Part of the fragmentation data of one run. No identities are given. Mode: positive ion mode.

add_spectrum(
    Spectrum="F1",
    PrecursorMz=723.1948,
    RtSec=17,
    mz=np.array([381.0793, 382.0832, 383.0811, 384.0845]),
    intensity=np.array([100, 14, 10, 1])
)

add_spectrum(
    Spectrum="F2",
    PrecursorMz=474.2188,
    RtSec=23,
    mz=np.array([85.0287, 86.0976, 87.0565, 87.1019, 116.0338, 124.0399, 127.0396, 130.0498, 130.0864, 132.1022, 133.0610, 133.1046, 134.0464, 136.0602, 137.0460, 145.0480, 163.0623, 183.0239, 206.0262, 286.0909, 287.0555]),
    intensity=np.array([1, 32, 2, 1, 2, 3, 2, 3, 1, 100, 21, 8, 2, 2, 1, 4, 2, 1, 1, 6, 1])
)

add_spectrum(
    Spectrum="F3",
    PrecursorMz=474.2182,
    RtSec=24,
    mz=np.array([86.0973, 87.1009, 116.0352, 124.0389, 127.0393, 130.0483, 132.1022, 133.0612, 133.1051, 134.0445, 136.0626, 137.0466, 145.0498, 201.0540, 227.0690, 286.0931, 294.0616]),
    intensity=np.array([38, 3, 1, 3, 4, 1, 100, 18, 8, 2, 2, 1, 3, 1, 1, 6, 1])
)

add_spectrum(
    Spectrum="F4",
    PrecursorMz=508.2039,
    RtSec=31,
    mz=np.array([85.0263, 103.0544, 120.0811, 121.0856, 131.0503, 146.0571, 149.0607, 166.0864, 167.0900, 191.0357, 237.0277, 242.1008, 261.0317, 287.1103, 289.1242, 303.1069, 327.1171, 345.1312, 346.1331]),
    intensity=np.array([1, 2, 67, 6, 3, 1, 7, 100, 12, 2, 2, 2, 1, 3, 1, 3, 1, 6, 1])
)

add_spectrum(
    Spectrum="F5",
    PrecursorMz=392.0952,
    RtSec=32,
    mz=np.array([98.9753, 99.0269, 116.0534, 119.0175, 120.0806, 127.0225, 130.0514, 137.0613, 144.0494, 145.0258, 146.0583, 147.0449, 149.0585, 152.0581, 162.0588, 163.0415, 164.0733, 179.0699, 202.0513, 203.0513, 230.0436, 231.0481, 248.0568, 392.0957]),
    intensity=np.array([4, 7, 8, 4, 4, 4, 9, 9, 11, 5, 4, 5, 4, 4, 19, 8, 5, 4, 5, 16, 93, 8, 4, 100])
)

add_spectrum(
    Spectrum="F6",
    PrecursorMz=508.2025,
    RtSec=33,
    mz=np.array([120.0814, 121.0837, 127.0389, 131.0471, 149.0622, 166.0864, 167.0879, 242.1009, 287.1143, 289.1218, 345.1298, 346.1337]),
    intensity=np.array([100, 11, 3, 4, 10, 98, 16, 4, 6, 6, 16, 4])
)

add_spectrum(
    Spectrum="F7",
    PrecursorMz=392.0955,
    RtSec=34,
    mz=np.array([84.0451, 116.0536, 120.0822, 130.0515, 144.0124, 144.0497, 145.0339, 146.0598, 148.0674, 152.0570, 162.0601, 163.0225, 163.0396, 170.0196, 172.0447, 185.0412, 187.1430, 202.0549, 203.0517, 213.0447, 214.0466, 230.0434, 231.0451, 232.0515, 247.0794, 248.0643, 392.0950]),
    intensity=np.array([4, 4, 4, 5, 5, 9, 5, 6, 4, 6, 16, 3, 5, 3, 3, 5, 4, 3, 17, 5, 4, 100, 7, 4, 4, 4, 94])
)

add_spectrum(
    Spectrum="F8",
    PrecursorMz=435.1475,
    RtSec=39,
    mz=np.array([145.0492, 185.0423, 259.0793, 273.0894, 329.0833, 347.0949, 348.1013, 433.1685, 435.1482]),
    intensity=np.array([4, 4, 7, 10, 4, 100, 10, 22, 56])
)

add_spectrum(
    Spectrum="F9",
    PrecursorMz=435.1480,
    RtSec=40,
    mz=np.array([145.0476, 163.0408, 191.0392, 259.0711, 273.0945, 347.0465, 347.0953, 348.0975, 349.0964, 433.1693, 435.1480]),
    intensity=np.array([4, 5, 5, 5, 8, 4, 100, 13, 5, 33, 72])
)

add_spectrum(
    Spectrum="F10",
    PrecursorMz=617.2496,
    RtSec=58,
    mz=np.array([170.0352, 191.0430, 219.0716, 228.0751, 279.0390, 293.0919, 331.9545, 337.1362, 351.9583, 353.9601, 360.1192, 381.1238, 393.9707, 413.9771, 415.9746, 418.1598, 418.6618, 419.1602, 421.1696, 437.1313, 438.1375, 455.1388, 455.9871, 457.9830, 475.9934, 477.9878, 540.0065, 558.0162]),
    intensity=np.array([8, 6, 42, 100, 4, 4, 5, 10, 6, 5, 11, 8, 14, 10, 15, 96, 31, 13, 6, 26, 7, 8, 18, 4, 19, 36, 83, 31])
)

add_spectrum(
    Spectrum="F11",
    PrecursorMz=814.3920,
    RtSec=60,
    mz=np.array([85.0291, 97.0290, 127.0397, 145.0494, 146.0529, 163.0601, 164.0637, 219.0707, 228.0744, 237.1331, 238.1357, 289.0943, 325.1128, 326.1174, 337.1347, 360.1176, 381.1218, 416.2125, 417.2133, 418.1592, 418.6627, 419.1623, 419.6624, 420.1547, 421.0679, 421.1682, 422.1710, 437.1341]),
    intensity=np.array([4, 1, 6, 39, 3, 37, 3, 3, 9, 17, 2, 2, 11, 2, 3, 3, 2, 10, 3, 42, 16, 6, 1, 1, 1, 100, 8, 3])
)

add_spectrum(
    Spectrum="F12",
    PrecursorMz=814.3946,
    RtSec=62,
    mz=np.array([85.0300, 97.0297, 127.0396, 145.0497, 146.0524, 163.0603, 164.0642, 181.0699, 219.0692, 228.0755, 237.1343, 238.1360, 289.0889, 325.1135, 326.1136, 337.1335, 360.1159, 381.1224, 416.2143, 417.2162, 418.1595, 418.6628, 419.1658, 421.1684, 422.1736, 437.1317, 455.1398]),
    intensity=np.array([3, 1, 7, 42, 2, 39, 2, 1, 4, 8, 18, 3, 2, 13, 2, 2, 2, 3, 11, 2, 45, 19, 5, 100, 7, 3, 1])
)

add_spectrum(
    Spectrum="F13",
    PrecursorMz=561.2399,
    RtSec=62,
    mz=np.array([85.0273, 97.0279, 109.0302, 127.0388, 145.0497, 146.0572, 163.0405, 163.0597, 164.0636, 188.0690, 219.0746, 228.0798, 325.1093, 383.0890, 437.1408]),
    intensity=np.array([14, 9, 4, 22, 100, 9, 11, 43, 4, 9, 8, 8, 3, 4, 4])
)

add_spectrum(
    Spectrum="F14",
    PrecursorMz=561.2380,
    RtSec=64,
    mz=np.array([85.0294, 91.0397, 97.0298, 109.0297, 127.0403, 145.0182, 145.0497, 146.0536, 163.0604, 188.0696, 219.0690, 228.0748, 237.1314, 325.1107, 418.1679, 437.1334, 455.1374]),
    intensity=np.array([30, 5, 11, 5, 31, 4, 100, 8, 61, 5, 5, 11, 5, 13, 6, 12, 5])
)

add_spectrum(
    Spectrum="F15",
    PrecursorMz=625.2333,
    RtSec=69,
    mz=np.array([331.9534, 393.9715, 413.9772, 415.9730, 455.9869, 475.9922, 477.9908, 540.0062, 541.0099, 558.0171, 622.0294, 623.0321]),
    intensity=np.array([1, 2, 2, 1, 2, 3, 5, 11, 2, 4, 100, 24])
)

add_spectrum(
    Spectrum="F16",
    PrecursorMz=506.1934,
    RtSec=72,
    mz=np.array([145.0514, 170.0339, 191.0382, 219.0703, 228.0762, 230.0676, 279.0398, 337.1336, 381.1180, 418.1564, 418.6630, 437.1329, 438.1401]),
    intensity=np.array([7, 24, 13, 55, 100, 5, 15, 5, 6, 24, 6, 18, 7])
)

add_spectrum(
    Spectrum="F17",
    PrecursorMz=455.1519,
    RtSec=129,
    mz=np.array([145.0505, 163.0409, 177.0571, 193.0453, 219.0210, 279.0345, 293.0930, 296.1123, 311.0990, 407.1217, 455.1503]),
    intensity=np.array([10, 13, 6, 9, 6, 6, 25, 13, 10, 20, 100])
)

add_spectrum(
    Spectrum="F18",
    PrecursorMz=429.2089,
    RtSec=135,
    mz=np.array([163.0425, 177.0553, 193.0479, 203.0531, 237.0308, 429.2111]),
    intensity=np.array([10, 8, 4, 5, 4, 100])
)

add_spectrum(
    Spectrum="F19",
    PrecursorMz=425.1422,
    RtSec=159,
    mz=np.array([149.0121, 151.1146, 167.1452, 209.1519, 210.1611, 293.0997, 327.0826, 425.1423]),
    intensity=np.array([5, 5, 4, 5, 3, 4, 3, 100])
)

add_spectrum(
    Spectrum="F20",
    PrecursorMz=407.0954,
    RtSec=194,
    mz=np.array([107.0518, 109.1024, 133.1010, 137.0981, 143.0831, 145.1037, 147.0802, 161.0959, 162.0961, 165.0901, 167.0707, 189.0904, 207.0652, 219.0221, 230.0191, 245.0429, 246.0434, 249.0114, 249.0722, 263.0533, 267.0162, 327.0754, 405.1737, 407.0967]),
    intensity=np.array([4, 4, 4, 14, 3, 3, 5, 14, 3, 9, 3, 4, 4, 3, 13, 50, 4, 3, 6, 7, 3, 3, 100, 43])
)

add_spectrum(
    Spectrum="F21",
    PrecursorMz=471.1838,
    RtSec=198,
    mz=np.array([85.0295, 95.0509, 177.0098, 177.0595, 185.0426, 189.0545, 200.0434, 201.0369, 202.0438, 232.0696, 233.0762, 259.0759, 263.0893, 275.0907, 325.1299, 367.1380, 381.1160, 382.1221, 395.1331, 396.1385, 397.1428, 398.1467, 427.1628, 438.1488, 439.1498, 445.1721, 469.1705, 471.1843]),
    intensity=np.array([1, 1, 2, 2, 4, 4, 3, 2, 1, 15, 2, 4, 1, 2, 1, 2, 6, 3, 3, 40, 11, 2, 2, 2, 3, 1, 26, 100])
)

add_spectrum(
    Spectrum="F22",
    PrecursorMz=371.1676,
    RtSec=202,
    mz=np.array([91.0558, 117.0330, 141.0176, 145.0288, 161.0543, 177.0538, 193.0877, 203.0552, 209.1166, 285.1118, 369.1565, 371.1679]),
    intensity=np.array([7, 2, 2, 6, 3, 12, 3, 2, 4, 2, 2, 100])
)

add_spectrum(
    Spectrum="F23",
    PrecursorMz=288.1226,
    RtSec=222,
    mz=np.array([98.9750, 107.0846, 110.9750, 112.9928, 116.9879, 121.1021, 128.9875, 135.0447, 135.1181, 137.1338, 158.9983, 161.0191, 170.9973, 177.0062, 189.0043, 191.0372, 195.0205, 200.0452, 201.0065, 201.0537, 213.0082, 219.0178, 237.0293, 238.0321, 255.0391, 261.0272, 279.0385, 280.0461]),
    intensity=np.array([17, 8, 9, 8, 11, 20, 11, 9, 8, 7, 22, 6, 11, 15, 10, 13, 9, 24, 27, 13, 8, 59, 100, 9, 27, 24, 66, 12])
)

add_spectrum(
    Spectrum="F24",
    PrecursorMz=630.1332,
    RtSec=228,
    mz=np.array([129.0566, 177.0551, 189.0948, 203.0201, 219.0194, 237.0262, 253.1355, 285.1017, 303.0524, 304.0538, 324.0238, 325.0337, 331.0994, 332.1036, 334.0647, 377.0266, 395.0353, 419.0331, 423.1100, 476.0829, 503.0565, 627.1774]),
    intensity=np.array([11, 14, 13, 15, 18, 11, 11, 10, 76, 19, 17, 28, 100, 16, 27, 13, 16, 11, 10, 11, 19, 30])
)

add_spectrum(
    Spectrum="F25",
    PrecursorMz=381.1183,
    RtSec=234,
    mz=np.array([70.0669, 97.0222, 117.0342, 120.0828, 127.0411, 131.0857, 145.0292, 146.0319, 149.0593, 159.0815, 161.0957, 165.0863, 171.1492, 177.0110, 177.0547, 178.0579, 245.1135, 270.1807]),
    intensity=np.array([2, 2, 5, 2, 3, 2, 38, 3, 8, 6, 4, 2, 5, 3, 100, 12, 3, 2])
)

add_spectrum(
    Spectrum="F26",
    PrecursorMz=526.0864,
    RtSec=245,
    mz=np.array([97.0280, 109.0295, 127.0394, 137.0607, 145.0493, 177.0067, 177.0894, 187.0589, 227.0530, 279.0395, 303.0508, 304.0542, 324.0246, 325.0330, 326.0362, 359.0071, 377.0186, 378.0240, 395.0289, 396.0339, 397.0333, 419.0288, 424.0524, 433.0442, 437.0401, 445.0491, 523.1827, 524.1892]),
    intensity=np.array([5, 11, 15, 22, 7, 6, 12, 8, 22, 4, 84, 15, 45, 41, 5, 14, 73, 11, 100, 15, 4, 9, 5, 4, 6, 4, 18, 12])
)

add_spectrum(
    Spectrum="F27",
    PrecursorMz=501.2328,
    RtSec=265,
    mz=np.array([120.0802, 145.0487, 147.1205, 173.1329, 175.1458, 191.1427, 337.1732, 363.0905, 364.0986, 365.1061, 366.1176, 385.1573, 501.2332]),
    intensity=np.array([5, 5, 5, 6, 4, 8, 4, 17, 5, 22, 7, 4, 100])
)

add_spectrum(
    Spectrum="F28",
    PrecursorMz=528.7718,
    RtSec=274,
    mz=np.array([115.0397, 133.0504, 145.0487, 161.1335, 163.0529, 177.0548, 255.2130, 273.2241, 416.3528, 417.3542, 457.2114, 457.7143, 471.2262, 519.7635, 520.2700, 520.7731, 526.2333, 526.3077, 527.2458, 528.7717]),
    intensity=np.array([4, 4, 8, 5, 3, 4, 8, 3, 20, 7, 14, 7, 4, 13, 8, 6, 6, 4, 98, 100])
)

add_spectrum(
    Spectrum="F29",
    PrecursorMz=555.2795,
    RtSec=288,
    mz=np.array([333.0817, 335.0977, 336.0997, 553.2592, 555.2791]),
    intensity=np.array([8, 11, 5, 8, 100])
)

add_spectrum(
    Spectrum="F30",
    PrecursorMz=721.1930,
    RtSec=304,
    mz=np.array([147.0444, 167.0307, 209.0416, 251.0534, 311.0731, 371.0935, 372.0965, 373.0896, 661.1788, 721.1960]),
    intensity=np.array([17, 6, 6, 5, 4, 23, 4, 20, 6, 100])
)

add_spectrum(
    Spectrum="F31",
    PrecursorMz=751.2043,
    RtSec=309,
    mz=np.array([177.0546, 178.0600, 199.0410, 209.0443, 311.0699, 371.0956, 372.0954, 403.0996, 421.1154, 463.1200, 691.1804, 751.2064]),
    intensity=np.array([8, 3, 3, 9, 4, 19, 4, 13, 2, 2, 2, 100])
)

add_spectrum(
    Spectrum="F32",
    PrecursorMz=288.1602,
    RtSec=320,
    mz=np.array([115.0556, 135.0472, 137.0592, 138.0618, 143.0487, 144.0528, 146.0359, 147.0808, 151.0965, 160.0548, 161.0574, 171.0447, 175.0769, 188.0456, 201.0560, 203.0704, 204.0736, 205.0804, 288.1587]),
    intensity=np.array([15, 6, 31, 4, 23, 5, 4, 3, 5, 12, 10, 30, 15, 10, 7, 100, 19, 5, 16])
)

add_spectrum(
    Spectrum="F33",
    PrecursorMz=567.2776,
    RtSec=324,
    mz=np.array([119.0854, 147.1128, 363.0949, 365.0590, 365.1066, 366.1092, 525.3130, 527.3356, 528.3401, 529.3380, 567.2780]),
    intensity=np.array([5, 5, 8, 5, 100, 19, 6, 65, 20, 6, 54])
)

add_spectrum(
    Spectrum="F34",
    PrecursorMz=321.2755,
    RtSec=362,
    mz=np.array([127.0734, 139.0753, 201.0549, 209.1513, 210.1537, 321.2760]),
    intensity=np.array([6, 6, 3, 100, 11, 14])
)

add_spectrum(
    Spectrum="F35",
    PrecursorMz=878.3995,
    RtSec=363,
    mz=np.array([308.1262, 309.1293, 310.1317, 326.1364, 327.1394, 456.6898, 593.2628, 594.2660]),
    intensity=np.array([100, 18, 2, 16, 3, 1, 3, 1])
)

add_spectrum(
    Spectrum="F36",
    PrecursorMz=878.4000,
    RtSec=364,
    mz=np.array([308.1262, 309.1298, 310.1313, 326.1370, 327.1396, 593.2625]),
    intensity=np.array([100, 18, 2, 15, 2, 2])
)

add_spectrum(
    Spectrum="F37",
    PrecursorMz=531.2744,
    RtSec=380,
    mz=np.array([83.0499, 85.0294, 91.0550, 103.0536, 107.0857, 111.0432, 117.0698, 118.0854, 119.0859, 120.0890, 129.0547, 133.0658, 133.1032, 134.0695, 135.0801, 147.1197, 157.1009, 187.1496, 201.1637, 205.1608, 263.1306, 264.1319, 389.3154, 407.3316, 408.3362, 437.1937, 438.2015, 453.3351]),
    intensity=np.array([2, 1, 4, 2, 2, 3, 1, 6, 100, 10, 3, 16, 1, 2, 7, 1, 2, 2, 1, 3, 10, 3, 2, 3, 2, 15, 4, 2])
)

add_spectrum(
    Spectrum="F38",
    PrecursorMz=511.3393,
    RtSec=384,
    mz=np.array([467.3422, 511.3397]),
    intensity=np.array([11, 100])
)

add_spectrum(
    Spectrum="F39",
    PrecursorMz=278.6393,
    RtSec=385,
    mz=np.array([86.0980, 104.1065, 125.0002, 130.9985, 131.0471, 136.9306, 149.0134, 154.9417, 159.0429, 162.9476, 172.9517, 180.9619, 181.0265, 184.0745, 185.0803, 189.0548, 190.0550, 190.9624, 198.9697, 201.0523, 216.9793, 217.9866, 228.9787, 240.0990, 243.1002, 245.1044]),
    intensity=np.array([28, 22, 52, 8, 8, 6, 16, 20, 8, 14, 16, 9, 17, 100, 6, 33, 9, 7, 27, 8, 11, 6, 6, 25, 6, 6])
)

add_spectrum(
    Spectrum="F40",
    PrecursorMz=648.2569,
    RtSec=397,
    mz=np.array([326.1729, 334.1427, 335.1457, 336.1480, 337.1048, 338.1066, 339.1078, 352.1591]),
    intensity=np.array([2, 100, 19, 2, 61, 15, 3, 1])
)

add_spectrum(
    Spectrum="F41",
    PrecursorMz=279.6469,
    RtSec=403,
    mz=np.array([86.0989, 97.9681, 104.1077, 112.9898, 124.9998, 131.0019, 131.0487, 136.9309, 139.0304, 146.9995, 154.9420, 161.0639, 162.9486, 166.0623, 169.0513, 172.9510, 180.9550, 181.0263, 184.0740, 189.0548, 190.9650, 198.9659, 216.9782, 217.9875, 240.0980, 243.1003, 257.1059]),
    intensity=np.array([14, 7, 27, 5, 59, 13, 15, 8, 14, 6, 12, 5, 6, 7, 5, 19, 9, 14, 100, 33, 18, 17, 19, 7, 33, 6, 7])
)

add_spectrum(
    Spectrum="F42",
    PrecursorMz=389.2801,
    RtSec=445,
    mz=np.array([112.0773, 135.0439, 154.1228, 222.1851, 294.3153, 344.2221, 345.2271, 346.2333]),
    intensity=np.array([11, 93, 5, 13, 4, 100, 15, 4])
)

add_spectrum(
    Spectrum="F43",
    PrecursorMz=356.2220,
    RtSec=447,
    mz=np.array([91.0560, 103.0557, 131.0501, 132.0580, 133.1026, 135.0441, 135.1173, 136.0483, 145.0675, 149.0591, 157.0669, 161.0591, 173.0614, 175.0754, 183.0831, 185.0596, 185.0990, 187.0809, 189.0884, 215.1098, 255.1375, 356.2267]),
    intensity=np.array([3, 6, 23, 3, 2, 100, 6, 10, 4, 2, 3, 15, 3, 7, 3, 4, 4, 3, 3, 3, 4, 4])
)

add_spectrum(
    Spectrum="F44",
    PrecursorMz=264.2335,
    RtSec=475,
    mz=np.array([81.0323, 81.0707, 95.0853, 112.0775, 131.0026, 132.0534, 138.0914, 152.1041, 166.1271, 179.1456, 180.1436, 236.2415, 264.2336]),
    intensity=np.array([7, 4, 4, 13, 4, 4, 5, 4, 4, 5, 5, 11, 100])
)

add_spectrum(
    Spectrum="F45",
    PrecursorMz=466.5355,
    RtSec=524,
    mz=np.array([183.0432, 466.5370]),
    intensity=np.array([5, 100])
)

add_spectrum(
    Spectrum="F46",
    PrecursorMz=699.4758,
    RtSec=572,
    mz=np.array([184.0764, 233.1771, 365.1045, 447.2948, 601.5231, 699.4783]),
    intensity=np.array([5, 3, 7, 3, 5, 100])
)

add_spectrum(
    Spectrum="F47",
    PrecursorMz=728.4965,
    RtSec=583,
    mz=np.array([115.0774, 117.0920, 175.1348, 184.0719, 365.1040, 389.2489, 447.2972, 505.3358, 563.3759, 621.4213, 679.4506, 728.4980]),
    intensity=np.array([3, 3, 5, 14, 7, 4, 4, 3, 3, 3, 4, 100])
)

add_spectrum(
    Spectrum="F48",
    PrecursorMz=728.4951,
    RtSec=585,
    mz=np.array([117.0903, 184.0752, 185.0759, 337.1068, 365.1065, 389.2500, 447.2972, 505.3357, 621.4123, 728.4952]),
    intensity=np.array([3, 8, 4, 29, 8, 4, 3, 3, 3, 100])
)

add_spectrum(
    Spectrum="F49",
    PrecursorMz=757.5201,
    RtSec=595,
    mz=np.array([117.0891, 125.0016, 177.1199, 184.0738, 185.0760, 233.1777, 331.2114, 337.2770, 365.1079, 389.2521, 447.2959, 505.3341, 506.3364, 563.3655, 621.4121, 679.4556, 738.5074, 755.4578, 757.5160]),
    intensity=np.array([2, 2, 2, 95, 5, 2, 2, 2, 5, 3, 5, 5, 2, 2, 3, 2, 2, 2, 100])
)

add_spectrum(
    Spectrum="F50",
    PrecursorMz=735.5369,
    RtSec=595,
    mz=np.array([87.0456, 108.0868, 117.0911, 175.1351, 184.0744, 233.1773, 282.2762, 554.5142, 572.5222, 595.4755]),
    intensity=np.array([26, 58, 43, 41, 100, 20, 19, 33, 25, 50])
)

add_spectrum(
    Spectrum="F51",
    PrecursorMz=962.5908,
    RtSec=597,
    mz=np.array([335.2556, 337.2740, 617.5073, 681.3409, 682.3478, 683.3599, 684.3682, 734.5247, 736.5322, 737.5280, 799.5289, 962.5889]),
    intensity=np.array([1, 1, 2, 5, 1, 4, 2, 1, 3, 1, 1, 100])
)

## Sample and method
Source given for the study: food metagenome
Mass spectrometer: maXis
Material: blenham apricot
Study: GFOP - subsets - Qemistree
MassIVE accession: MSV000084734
